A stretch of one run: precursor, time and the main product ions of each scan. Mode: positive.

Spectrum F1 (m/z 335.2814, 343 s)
    81.919 [100]
    85.099 [72]
    177.115 [68]
    253.953 [61]
    279.230 [56]
    332.376 [56]
    280.239 [54]
    139.032 [37]
    333.208 [37]
    314.933 [35]
    227.208 [30]

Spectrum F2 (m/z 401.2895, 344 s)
    401.285 [100]
    399.268 [21]
    367.996 [16]
    346.989 [11]
    341.254 [11]
    366.979 [10]
    376.999 [10]
    170.084 [10]
    173.132 [9]
    382.014 [9]
    283.102 [8]
    304.987 [8]
    316.961 [8]
    162.919 [8]
    251.119 [8]
    157.026 [8]
    297.187 [8]
    380.037 [8]
    156.076 [7]
    341.206 [7]
    209.923 [7]
    255.134 [7]
    336.126 [7]
    342.137 [7]
    395.963 [7]
    377.998 [7]
    127.017 [6]
    290.002 [6]
    293.282 [6]
    379.148 [6]
    235.203 [6]
    288.920 [6]
    290.171 [6]
    113.955 [6]
    231.086 [6]
    243.106 [6]

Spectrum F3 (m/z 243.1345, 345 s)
    243.131 [100]
    201.030 [12]
    215.132 [10]
    184.982 [10]
    199.090 [10]
    136.840 [10]
    171.032 [9]
    183.154 [9]
    136.976 [8]
    114.135 [7]
    77.003 [7]

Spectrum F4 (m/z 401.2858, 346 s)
    401.288 [100]
    115.960 [19]
    250.076 [14]
    245.934 [13]
    283.166 [10]
    227.107 [8]
    382.157 [8]
    366.993 [8]
    399.281 [7]
    355.995 [7]
    133.973 [6]
    178.916 [6]
    238.099 [6]
    148.031 [6]
    167.018 [6]
    244.957 [6]
    358.997 [6]
    390.748 [6]
    348.302 [6]
    381.232 [6]
    243.036 [5]
    382.247 [5]
    399.233 [5]
    302.820 [5]
    381.120 [5]
    382.025 [5]

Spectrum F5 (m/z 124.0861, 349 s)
    124.087 [100]
    113.959 [6]

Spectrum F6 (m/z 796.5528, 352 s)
    796.551 [100]
    659.032 [8]
    176.134 [6]
    707.656 [6]
    79.989 [6]
    381.244 [6]
    201.090 [5]
    487.330 [5]
    156.982 [5]
    410.894 [5]
    208.962 [5]
    489.056 [5]
    794.020 [5]
    384.075 [5]
    497.215 [5]
    667.968 [5]
    795.022 [5]
    415.196 [4]
    601.898 [4]
    338.899 [4]
    307.935 [4]
    358.796 [4]
    751.954 [4]
    794.206 [4]
    311.952 [4]
    611.161 [4]
    758.953 [4]
    782.413 [4]
    269.985 [3]
    674.694 [3]
    748.081 [3]
    450.826 [3]
    607.005 [3]
    790.535 [3]

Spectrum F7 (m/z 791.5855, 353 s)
    117.088 [100]
    791.576 [71]
    168.035 [65]
    708.362 [55]
    714.258 [53]
    774.567 [53]
    708.996 [51]
    557.039 [49]
    367.839 [45]
    314.199 [43]
    711.021 [43]
    159.138 [39]
    167.908 [39]
    396.915 [39]
    399.257 [39]
    714.032 [39]
    152.065 [37]
    505.332 [37]
    671.113 [35]
    751.047 [35]
    455.268 [33]
    644.115 [31]
    680.373 [31]
    773.574 [31]

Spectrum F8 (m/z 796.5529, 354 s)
    796.544 [100]
    437.195 [16]
    735.509 [11]
    175.132 [8]
    328.920 [7]
    380.905 [7]
    689.083 [7]
    706.992 [7]
    429.284 [6]
    307.041 [6]
    393.081 [6]
    609.070 [6]
    793.064 [6]

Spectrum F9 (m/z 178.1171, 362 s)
    178.121 [100]
    119.049 [54]
    150.965 [7]
    135.950 [6]

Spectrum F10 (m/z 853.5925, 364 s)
    853.588 [100]
    319.015 [8]
    563.113 [7]
    223.027 [6]
    591.511 [6]
    768.340 [6]
    779.162 [6]
    493.147 [5]
    284.141 [5]
    789.683 [5]
    848.644 [5]
    409.042 [5]
    417.282 [5]
    693.008 [5]
    786.492 [5]
    849.656 [4]

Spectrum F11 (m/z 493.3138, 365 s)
    493.317 [100]
    376.230 [10]
    171.061 [8]
    381.145 [8]
    490.251 [7]
    140.070 [7]
    491.142 [6]
    143.104 [5]
    390.788 [5]
    491.171 [4]
    437.204 [4]
    477.821 [4]
    443.032 [4]

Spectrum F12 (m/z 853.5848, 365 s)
    853.593 [100]
    456.561 [6]
    849.624 [5]
    290.974 [5]
    447.315 [5]
    610.095 [4]
    417.946 [4]
    675.132 [4]
    851.676 [4]
    144.950 [4]
    248.971 [4]
    370.999 [4]
    445.014 [4]
    797.064 [4]
    525.262 [4]
    345.218 [3]
    417.184 [3]
    513.441 [3]
    754.343 [3]
    419.996 [3]

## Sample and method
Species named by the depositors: Homo sapiens
MS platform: maXis
Study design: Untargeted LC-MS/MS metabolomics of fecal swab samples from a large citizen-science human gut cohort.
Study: AmericanGut3K dataset
